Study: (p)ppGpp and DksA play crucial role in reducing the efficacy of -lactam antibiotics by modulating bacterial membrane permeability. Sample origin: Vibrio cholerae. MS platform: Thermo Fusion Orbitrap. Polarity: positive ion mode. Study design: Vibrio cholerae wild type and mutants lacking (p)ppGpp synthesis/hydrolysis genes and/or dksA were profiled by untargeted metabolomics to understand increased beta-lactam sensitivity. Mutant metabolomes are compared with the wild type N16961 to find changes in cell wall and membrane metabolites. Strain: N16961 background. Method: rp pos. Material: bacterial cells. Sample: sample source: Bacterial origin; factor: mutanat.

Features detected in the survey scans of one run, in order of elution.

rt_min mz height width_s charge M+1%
10.95 283.203 1.2e4 9 - -
10.95 669.660 1.1e4 25 - -
10.95 452.483 1.0e4 30 - -
10.98 365.739 3.6e4 16 2 43
10.98 551.504 2.8e4 28 1 54
10.98 351.251 2.6e4 14 - -
10.98 445.171 1.5e4 7 - -
10.98 567.499 1.4e4 41 - -
10.98 135.117 7.7e3 28 - -
11.01 583.442 4.3e4 11 - -
11.01 693.477 4.1e4 7 - -
11.01 407.338 4.0e4 12 - -
11.01 363.311 3.5e4 14 - -
11.01 186.004 3.5e4 11 - -
11.01 610.540 3.0e4 27 1 51
11.01 712.512 2.5e4 14 - -
11.01 776.573 1.9e4 11 - -
11.01 671.495 1.8e4 7 - -
11.01 168.980 1.8e4 154 - -
11.01 752.521 1.7e4 18 - -
11.01 759.448 1.4e4 11 - -
11.01 257.190 1.2e4 11 - -
11.01 736.842 1.2e4 44 - -
11.06 376.174 3.9e4 12 - -
11.06 668.656 2.6e4 28 - -
11.06 588.502 1.6e4 32 - -
11.06 605.550 9.3e3 18 - -
11.06 271.206 8.5e3 18 - -
11.09 435.306 2.8e4 7 - -
11.09 235.206 2.6e4 12 - -
11.09 299.295 2.5e4 7 - -
11.09 895.703 2.3e4 7 - -
11.09 463.237 2.2e4 7 - -
11.09 97.101 1.7e4 18 - -
11.09 702.535 1.5e4 7 - -
11.09 449.285 1.2e4 7 - -
11.09 494.381 1.1e4 7 - -
11.09 494.841 9.2e3 7 - -
11.12 556.893 3.5e4 7 2 69
11.12 352.321 3.2e4 7 - -
11.12 615.497 3.1e4 21 1 39
11.12 695.486 2.8e4 23 1 43
11.12 383.400 1.9e4 7 - -
11.12 553.369 1.8e4 21 - -
11.12 560.471 1.4e4 18 - -
11.12 255.059 1.1e4 14 - -
11.12 372.293 7.9e3 11 - -
11.15 319.284 3.7e4 7 - -
11.15 622.613 3.5e4 41 1 57
11.15 129.030 2.8e4 273 - -
11.15 528.499 2.4e4 11 - -
11.15 680.486 2.2e4 7 - -
11.15 422.295 1.6e4 12 - -
11.15 587.465 1.4e4 37 - -
11.15 273.221 1.3e4 30 - -
11.15 293.175 8.3e3 30 - -
11.18 197.154 8.2e3 14 - -
11.21 522.356 2.7e4 7 - -
11.21 658.441 1.9e4 16 - -
11.21 337.707 1.5e4 16 - -
11.24 596.598 3.2e4 21 1 44
11.24 283.203 1.8e4 7 - -
11.27 676.493 4.0e4 30 - -
11.30 584.437 3.3e4 7 - -
11.30 707.490 3.2e4 12 1 42
11.30 393.240 3.1e4 5 - -
11.30 685.709 2.6e4 11 - -
11.30 695.356 2.5e4 11 - -
11.30 690.726 2.0e4 20 - -
11.30 790.587 1.3e4 9 - -
11.30 372.218 1.0e4 16 - -
11.30 136.954 7.3e3 13 - -
11.33 496.384 4.3e4 7 - -
11.33 457.314 4.3e4 9 - -
11.33 597.457 3.9e4 11 - -
11.33 501.340 3.8e4 5 - -
11.33 452.358 3.3e4 9 - -
11.33 355.282 2.8e4 11 - -
11.33 641.483 2.6e4 11 1 36
11.33 404.374 2.4e4 9 - -
11.33 387.347 2.1e4 7 - -
11.33 545.366 2.0e4 7 - -
11.33 363.196 1.9e4 20 - -
11.33 523.235 1.6e4 7 - -
11.36 413.288 3.9e4 7 - -
11.36 291.196 3.8e4 9 - -
11.36 408.332 3.2e4 9 - -
11.36 179.070 2.3e4 14 - -
11.36 357.740 2.2e4 18 - -
11.36 751.518 2.2e4 12 - -
11.36 690.298 1.9e4 18 - -
11.36 690.738 1.8e4 21 - -
11.36 366.727 1.3e4 21 - -
11.36 333.300 1.2e4 37 - -
11.36 366.235 1.0e4 14 - -
11.36 172.751 8.3e3 11 - -
11.36 763.594 8.0e3 7 - -
11.36 135.117 7.8e3 16 - -
11.39 702.535 4.3e4 11 - -
11.39 701.492 4.1e4 20 2 99
